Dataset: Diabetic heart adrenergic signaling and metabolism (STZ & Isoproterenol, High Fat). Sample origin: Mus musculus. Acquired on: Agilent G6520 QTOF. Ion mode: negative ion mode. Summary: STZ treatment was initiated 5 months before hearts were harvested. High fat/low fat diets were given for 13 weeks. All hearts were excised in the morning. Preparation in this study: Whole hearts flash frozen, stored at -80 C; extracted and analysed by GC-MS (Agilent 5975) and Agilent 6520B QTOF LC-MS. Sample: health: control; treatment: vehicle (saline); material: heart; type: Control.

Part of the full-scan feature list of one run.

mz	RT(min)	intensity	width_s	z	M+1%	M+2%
672.507	0.23	1.2e3	24	-	-	-
233.030	0.40	8.3e2	9	-	-	-
256.222	0.45	1.1e3	13	-	-	-
592.535	0.45	8.7e2	20	-	-	-
874.505	0.46	1.0e3	35	-	-	-
817.585	0.48	1.1e3	9	-	-	-
256.220	0.48	9.2e2	22	-	-	-
794.534	0.50	1.5e3	71	-	-	-
603.935	0.51	8.0e2	32	-	-	-
846.559	0.51	8.0e2	34	-	-	-
422.208	0.58	8.0e2	83	-	-	-
820.581	0.59	1.1e3	14	-	-	-
247.033	0.61	1.1e3	20	-	-	-
672.517	0.61	1.1e3	16	-	-	-
465.112	0.61	9.6e2	9	-	-	-
247.030	0.66	1.2e3	29	-	-	-
592.540	0.66	9.6e2	8	1	35	-
678.566	0.68	9.4e2	18	-	-	-
896.599	0.73	9.1e2	9	-	-	-
1159.950	0.81	1.0e3	53	-	-	-
991.918	0.81	8.5e2	10	-	-	-
289.042	0.84	1.1e3	44	-	-	-
704.464	0.84	8.0e2	29	1	48	-
600.208	0.93	1.3e3	68	-	-	-
874.519	0.93	9.5e2	9	-	-	-
601.208	0.93	8.8e2	61	-	-	-
898.584	0.98	1.0e3	44	-	-	-
247.028	1.03	1.1e3	6	-	-	-
271.085	1.03	1.1e3	64	-	-	-
248.959	1.03	1.1e3	58	-	-	-
874.507	1.04	9.0e2	5	-	-	-
407.136	1.04	9.0e2	57	-	-	-
846.575	1.04	8.8e2	29	-	-	-
817.589	1.08	8.6e2	18	-	-	-
275.090	1.09	8.0e2	48	-	-	-
651.551	1.11	8.8e2	6	-	-	-
146.017	1.16	8.9e2	29	-	-	-
795.553	1.19	8.0e2	31	-	-	-
325.014	1.21	7.9e2	56	-	-	-
176.034	1.22	1.6e3	42	-	-	-
247.031	1.22	1.2e3	21	-	-	-
130.983	1.22	7.9e2	10	-	-	-
983.955	1.24	1.9e3	33	-	-	-
818.582	1.26	8.5e2	17	-	-	-
519.087	1.27	1.0e3	44	-	-	-
282.235	1.27	8.4e2	15	-	-	-
711.910	1.27	8.4e2	62	-	-	-
678.572	1.27	8.3e2	22	-	-	-
874.523	1.29	8.2e2	12	-	-	-
896.592	1.34	1.3e3	76	-	-	-
701.472	1.36	9.3e2	45	-	-	-
465.114	1.37	9.0e2	5	-	-	-
289.044	1.37	8.8e2	29	-	-	-
637.180	1.39	1.0e3	61	-	-	-
819.582	1.39	9.9e2	19	-	-	-
331.250	1.41	1.3e3	92	-	-	-
592.534	1.42	1.2e3	35	-	-	-
465.106	1.44	1.2e3	10	-	-	-
600.211	1.47	1.3e3	12	-	-	-
847.581	1.47	8.8e2	31	-	-	-
873.561	1.47	8.3e2	23	-	-	-
824.472	1.49	9.7e2	27	-	-	-
636.185	1.49	9.4e2	82	-	-	-
887.537	1.49	7.9e2	14	-	-	-
898.583	1.51	1.2e3	33	1	52	-
864.528	1.51	9.0e2	15	-	-	-
730.477	1.51	7.9e2	25	-	-	-
983.959	1.52	2.1e3	46	-	-	-
822.551	1.52	1.3e3	20	1	55	-
750.518	1.52	1.0e3	6	1	74	-
824.489	1.54	1.3e3	20	-	-	-
650.544	1.56	3.3e3	20	1	44	-
652.517	1.56	1.6e3	27	-	-	-
848.564	1.56	1.4e3	14	-	-	-
309.206	1.56	9.7e2	15	-	-	-
701.475	1.56	8.4e2	6	-	-	-
818.568	1.56	8.3e2	10	-	-	-
769.513	1.56	8.1e2	13	-	-	-
846.575	1.57	1.5e3	35	-	-	-
716.495	1.57	1.5e3	25	-	-	-
683.559	1.59	1.2e3	54	-	-	-
122.959	1.62	4.1e3	14	-	-	-
275.092	1.62	9.4e2	12	-	-	-
813.499	1.62	9.1e2	13	-	-	-
818.580	1.62	8.1e2	9	-	-	-
233.032	1.64	1.2e3	13	-	-	-
263.084	1.64	1.1e3	6	-	-	-
502.236	1.64	9.5e2	7	-	-	-
339.017	1.66	2.1e3	9	-	-	-
433.275	1.66	1.3e3	6	-	-	-
329.076	1.66	9.5e2	8	-	-	-
246.884	1.66	8.9e2	14	-	-	-
194.894	1.66	8.3e2	11	-	-	-
501.233	1.66	8.0e2	10	-	-	-
421.128	1.66	8.0e2	6	-	-	-
274.037	1.67	2.8e3	10	-	-	-
331.087	1.67	1.4e3	9	-	-	-
402.121	1.67	1.2e3	7	-	-	-
389.105	1.67	1.1e3	11	-	-	-
291.087	1.67	1.1e3	8	-	-	-
488.239	1.67	8.3e2	5	-	-	-
374.129	1.67	8.2e2	9	-	-	-
345.074	1.69	4.3e3	8	1	19	-
327.007	1.69	1.5e3	11	-	-	-
276.035	1.69	1.3e3	8	-	-	-
503.244	1.69	1.1e3	4	-	-	-
136.882	1.69	1.0e3	28	-	-	-
317.079	1.69	9.3e2	12	-	-	-
531.256	1.69	8.3e2	6	-	-	-
304.047	1.69	8.0e2	5	-	-	-
432.236	1.69	7.9e2	13	-	-	-
232.911	1.71	3.6e3	10	-	-	-
325.008	1.71	3.1e3	10	-	-	-
116.959	1.71	1.6e3	9	-	-	-
286.896	1.71	1.4e3	10	-	-	-
208.922	1.71	1.3e3	16	-	-	-
489.256	1.71	1.2e3	13	-	-	-
470.234	1.71	1.2e3	14	-	-	-
472.222	1.71	9.4e2	7	-	-	-
486.222	1.71	8.6e2	6	-	-	-
174.048	1.71	8.3e2	7	-	-	-
188.927	1.72	2.1e3	14	-	-	-
286.893	1.72	1.3e3	8	-	-	-
116.955	1.72	1.2e3	20	-	-	-
138.931	1.74	1.0e3	16	-	-	-
357.092	1.76	1.2e3	10	-	-	-
160.831	1.76	1.2e3	14	-	-	-
199.793	1.76	1.1e3	9	-	-	-
672.459	1.76	9.8e2	5	-	-	-
180.918	1.76	8.9e2	10	-	-	-
162.829	1.76	8.4e2	19	-	-	-
141.007	1.77	2.8e3	16	-	-	-
824.467	1.77	1.0e3	14	-	-	-
443.158	1.77	9.1e2	6	-	-	-
421.202	1.79	1.2e3	17	-	-	-
545.259	1.79	1.1e3	9	-	-	-
204.902	1.79	7.9e2	13	-	-	-
431.195	1.81	1.9e3	4	-	-	-
463.266	1.81	1.7e3	6	-	-	-
195.799	1.81	1.6e3	13	-	-	-
519.244	1.81	1.2e3	10	-	-	-
623.295	1.81	1.1e3	11	-	-	-
818.571	1.81	9.2e2	8	-	-	-
197.796	1.82	1.8e3	18	-	-	-
521.247	1.82	1.5e3	12	-	-	-
701.465	1.82	1.1e3	6	1	64	-
828.957	1.82	1.1e3	36	-	-	-
523.255	1.84	1.3e3	6	-	-	-
537.241	1.84	1.2e3	11	-	-	-
458.214	1.84	1.1e3	5	-	-	-
449.258	1.84	8.5e2	7	-	-	-
496.231	1.84	7.8e2	6	-	-	-
583.329	1.85	2.4e3	7	-	-	-
495.301	1.85	1.2e3	11	-	-	-
612.292	1.85	1.0e3	7	-	-	-
488.257	1.85	9.0e2	7	-	-	-
599.293	1.87	3.9e3	22	1	49	-
584.333	1.87	3.3e3	14	-	-	-
431.200	1.87	2.5e3	14	-	-	-
493.195	1.87	2.0e3	17	-	-	-
495.208	1.87	2.0e3	8	-	-	-
464.278	1.87	1.7e3	18	-	-	-
509.243	1.87	1.6e3	17	-	-	-
487.260	1.87	1.4e3	20	-	-	-
447.177	1.87	1.1e3	5	-	-	-
621.287	1.87	8.2e2	6	-	-	-
595.306	1.87	8.0e2	18	-	-	-
457.216	1.89	4.2e3	19	1	31	-
551.290	1.89	2.6e3	8	-	-	-
553.184	1.89	2.2e3	18	-	-	-
460.238	1.89	1.8e3	20	-	-	-
547.272	1.89	1.5e3	12	-	-	-
681.544	1.89	1.5e3	8	-	-	-
521.255	1.89	1.4e3	30	-	-	-
491.216	1.89	1.4e3	7	-	-	-
573.288	1.89	1.2e3	21	-	-	-
468.224	1.89	1.1e3	9	-	-	-
535.199	1.89	1.1e3	13	-	-	-
703.472	1.89	9.3e2	9	-	-	-
473.200	1.90	3.9e3	20	-	-	-
504.286	1.90	3.0e3	21	-	-	-
483.228	1.90	2.9e3	19	1	51	-
564.513	1.90	2.9e3	13	-	-	-
606.297	1.90	2.5e3	22	1	49	-
459.234	1.90	2.4e3	16	-	-	-
506.299	1.90	1.9e3	15	-	-	-
549.281	1.90	1.7e3	21	-	-	-
455.200	1.90	1.5e3	14	-	-	-
574.292	1.90	1.4e3	23	-	-	-
464.271	1.90	1.3e3	12	-	-	-
693.944	1.90	1.2e3	24	-	-	-
562.268	1.90	1.0e3	16	-	-	-
544.286	1.90	8.5e2	6	-	-	-
251.189	1.90	8.0e2	9	-	-	-
494.300	1.92	2.8e3	17	-	-	-
508.239	1.92	2.6e3	22	-	-	-
108.989	1.92	2.3e3	21	-	-	-
541.328	1.92	2.2e3	7	-	-	-
508.307	1.92	1.7e3	20	-	-	-
287.145	1.92	1.7e3	12	-	-	-
529.268	1.92	1.6e3	12	-	-	-
265.099	1.92	1.5e3	7	-	-	-
603.935	1.92	1.4e3	19	-	-	-
449.165	1.92	1.4e3	15	-	-	-
591.300	1.92	1.3e3	20	-	-	-
513.298	1.92	1.3e3	12	-	-	-
545.276	1.92	1.2e3	8	-	-	-
1048.532	1.92	1.1e3	13	-	-	-
570.316	1.92	1.0e3	9	-	-	-
585.185	1.92	9.3e2	11	-	-	-
113.016	1.92	9.0e2	15	-	-	-
562.277	1.92	8.3e2	14	-	-	-
115.032	1.92	8.3e2	15	-	-	-
536.244	1.92	8.1e2	10	-	-	-
507.233	1.94	3.1e3	20	-	-	-
439.241	1.94	2.9e3	25	-	-	-
528.282	1.94	2.8e3	21	-	-	-
585.326	1.94	2.0e3	13	-	-	-
662.260	1.94	2.0e3	19	-	-	-
596.279	1.94	1.9e3	18	-	-	-
423.120	1.94	1.6e3	9	-	-	-
275.059	1.94	1.6e3	8	-	-	-
279.110	1.94	1.4e3	8	-	-	-
455.296	1.94	1.3e3	7	-	-	-
467.180	1.94	1.2e3	8	-	-	-
312.226	1.94	1.0e3	7	-	-	-
976.533	1.94	1.0e3	16	1	69	-
614.279	1.94	9.6e2	8	-	-	-
564.292	1.94	9.1e2	14	-	-	-
587.324	1.94	9.0e2	9	-	-	-
180.009	1.94	8.1e2	14	-	-	-
85.023	1.94	7.8e2	15	-	-	-
443.313	1.95	2.9e3	20	-	-	-
419.268	1.95	2.4e3	9	-	-	-
152.986	1.95	2.3e3	18	-	-	-
287.148	1.95	2.2e3	18	-	-	-
630.505	1.95	2.2e3	19	-	-	-
514.208	1.95	1.4e3	14	-	-	-
565.514	1.95	1.4e3	15	-	-	-
295.045	1.95	1.2e3	18	-	-	-
279.038	1.95	9.9e2	9	-	-	-
870.567	1.95	9.1e2	17	-	-	-
225.167	1.95	8.4e2	8	-	-	-
242.163	1.97	3.4e3	16	-	-	-
541.337	1.97	2.5e3	13	-	-	-
341.197	1.97	2.1e3	11	-	-	-
542.303	1.97	1.7e3	17	-	-	-
263.103	1.97	1.4e3	15	-	-	-
253.084	1.97	1.3e3	10	-	-	-
468.229	1.97	1.3e3	14	-	-	-
265.239	1.97	1.2e3	14	-	-	-
145.040	1.97	1.1e3	10	-	-	-
593.313	1.97	1.1e3	39	-	-	-
511.295	1.97	8.3e2	9	-	-	-
239.224	1.99	3.5e3	16	1	26	-
581.934	1.99	3.0e3	19	-	-	-
463.281	1.99	3.0e3	16	-	-	-
399.237	1.99	2.9e3	15	1	31	-
322.259	1.99	2.6e3	14	-	-	-
652.528	1.99	2.1e3	19	-	-	-
539.323	1.99	2.0e3	17	-	-	-
265.096	1.99	1.9e3	21	-	-	-
550.290	1.99	1.9e3	20	-	-	-
295.236	1.99	1.7e3	9	-	-	-
324.274	1.99	1.5e3	14	-	-	-
616.537	1.99	1.4e3	14	-	-	-
474.202	1.99	1.3e3	14	-	-	-
118.895	1.99	1.2e3	14	-	-	-
60.988	1.99	1.2e3	15	-	-	-
440.242	1.99	8.9e2	8	-	-	-
514.284	1.99	8.1e2	7	-	-	-
307.248	2.00	3.2e3	17	-	-	-
157.113	2.00	2.8e3	16	-	-	-
277.201	2.00	2.3e3	17	-	-	-
298.259	2.00	2.2e3	14	-	-	-
326.289	2.00	1.9e3	13	-	-	-
297.242	2.00	1.7e3	9	-	-	-
511.197	2.00	1.4e3	14	-	-	-
213.113	2.00	1.3e3	23	-	-	-
116.954	2.00	1.3e3	20	-	-	-
421.272	2.00	1.2e3	11	-	-	-
503.199	2.00	1.1e3	6	-	-	-
323.181	2.00	8.0e2	8	-	-	-
644.566	2.02	2.0e3	15	1	56	-
479.168	2.02	1.4e3	9	-	-	-
308.272	2.02	1.2e3	12	-	-	-
367.224	2.02	1.2e3	14	-	-	-
385.256	2.02	9.7e2	10	-	-	-
441.266	2.02	9.0e2	5	-	-	-
217.104	2.02	8.3e2	13	-	-	-
311.220	2.04	3.2e3	15	-	-	-
144.036	2.04	2.7e3	24	-	-	-
168.055	2.04	2.2e3	15	-	-	-
474.213	2.04	1.6e3	13	-	-	-
617.536	2.04	1.1e3	9	-	-	-
357.915	2.04	1.1e3	9	-	-	-
343.208	2.04	1.0e3	11	-	-	-
166.034	2.04	9.1e2	7	-	-	-
227.188	2.05	4.0e3	14	-	-	-
406.140	2.05	3.0e3	14	-	-	-
997.979	2.05	1.5e3	18	-	-	-
222.085	2.05	1.0e3	24	-	-	-
663.279	2.05	8.4e2	11	-	-	-
211.069	2.07	2.7e3	16	-	-	-
660.236	2.07	2.1e3	21	-	-	-
345.265	2.07	1.8e3	16	-	-	-
405.277	2.07	1.2e3	17	-	-	-
116.900	2.07	1.1e3	13	-	-	-
705.967	2.07	1.0e3	17	-	-	-
728.966	2.07	1.0e3	17	-	-	-
151.054	2.07	9.6e2	11	-	-	-
296.238	2.07	9.3e2	14	-	-	-
599.209	2.09	2.5e3	12	-	-	-
123.003	2.09	2.1e3	19	-	-	-
163.051	2.09	1.9e3	18	-	-	-
529.279	2.09	1.3e3	5	-	-	-
112.043	2.09	1.3e3	16	-	-	-
603.940	2.09	1.1e3	11	-	-	-
259.069	2.09	1.0e3	5	-	-	-
606.563	2.09	8.5e2	4	-	-	-
590.276	2.09	8.3e2	5	-	-	-
461.336	2.10	4.4e3	9	1	37	-
284.252	2.10	4.1e3	18	-	-	-
646.586	2.10	3.8e3	11	1	58	-
297.103	2.10	3.4e3	18	-	-	-
285.085	2.10	3.2e3	16	1	24	-
648.600	2.10	2.3e3	13	1	43	-
330.241	2.10	1.7e3	18	-	-	-
158.077	2.10	1.7e3	18	-	-	-
634.587	2.10	1.4e3	22	1	52	-
725.502	2.10	1.3e3	20	1	57	-
134.039	2.10	1.0e3	16	-	-	-
533.365	2.10	9.8e2	10	-	-	-
566.526	2.10	9.7e2	18	-	-	-
793.281	2.10	9.6e2	12	-	-	-
551.312	2.12	4.0e3	18	-	-	-
620.571	2.12	3.8e3	28	-	-	-
148.999	2.12	2.2e3	11	-	-	-
473.360	2.12	2.0e3	16	-	-	-
371.049	2.12	1.9e3	10	-	-	-
359.103	2.12	1.7e3	14	-	-	-
477.329	2.12	1.7e3	7	-	-	-
91.015	2.12	1.6e3	12	-	-	-
332.251	2.12	1.5e3	17	-	-	-
253.078	2.12	1.5e3	18	-	-	-
225.013	2.12	1.2e3	11	-	-	-
287.221	2.12	1.2e3	14	-	-	-
474.361	2.12	1.1e3	9	-	-	-
313.290	2.12	8.6e2	8	-	-	-
706.597	2.14	1.7e3	9	-	-	-
343.298	2.14	1.3e3	14	-	-	-
260.059	2.14	1.0e3	12	-	-	-
289.056	2.14	9.6e2	7	-	-	-
727.500	2.15	3.9e3	9	1	52	-
421.125	2.15	3.7e3	29	1	22	37
751.523	2.15	3.5e3	5	-	-	-
820.559	2.15	3.4e3	9	-	-	-
844.535	2.15	3.3e3	11	-	-	-
896.571	2.15	3.2e3	7	1	67	82
819.584	2.15	2.9e3	10	-	-	-
258.060	2.15	2.9e3	8	-	-	-
795.542	2.15	2.7e3	11	-	-	-
870.548	2.15	2.4e3	10	-	-	-
778.525	2.15	2.3e3	4	-	-	-
229.036	2.15	1.7e3	12	-	-	-
786.575	2.15	1.6e3	6	1	46	-
449.157	2.15	1.6e3	24	-	-	-
748.505	2.15	1.5e3	9	-	-	-
832.481	2.15	1.3e3	9	-	-	-
882.511	2.15	1.1e3	8	-	-	-
547.276	2.15	1.0e3	18	-	-	-
805.539	2.15	1.0e3	12	-	-	-
880.516	2.15	9.8e2	10	-	-	-
440.241	2.15	8.3e2	11	-	-	-
850.581	2.17	4.0e3	11	-	-	-
279.029	2.17	3.5e3	20	-	-	-
772.555	2.17	3.3e3	12	1	53	-
835.604	2.17	2.3e3	11	-	-	-
851.596	2.17	2.2e3	12	-	-	-
509.335	2.17	2.1e3	8	-	-	-
744.527	2.17	1.7e3	16	1	57	-
800.535	2.17	1.6e3	11	1	64	-
675.467	2.17	1.4e3	5	-	-	-
599.503	2.17	1.4e3	6	-	-	-
511.333	2.17	1.2e3	6	-	-	-
743.515	2.17	1.1e3	18	-	-	-
941.168	2.19	1.4e3	7	1	67	85
852.582	2.19	1.3e3	13	-	-	-
1164.223	2.19	1.2e3	13	1	107	104
243.049	2.19	1.2e3	18	-	-	-
780.531	2.19	1.1e3	12	-	-	-
884.559	2.19	9.6e2	10	-	-	-
569.333	2.19	9.0e2	8	-	-	-
417.256	2.19	8.8e2	6	-	-	-
821.583	2.20	2.6e3	14	-	-	-
423.290	2.20	1.8e3	13	-	-	-
752.539	2.20	1.8e3	16	-	-	-
818.582	2.20	1.8e3	9	-	-	-
281.026	2.20	1.3e3	13	-	-	-
693.496	2.20	9.6e2	7	-	-	-
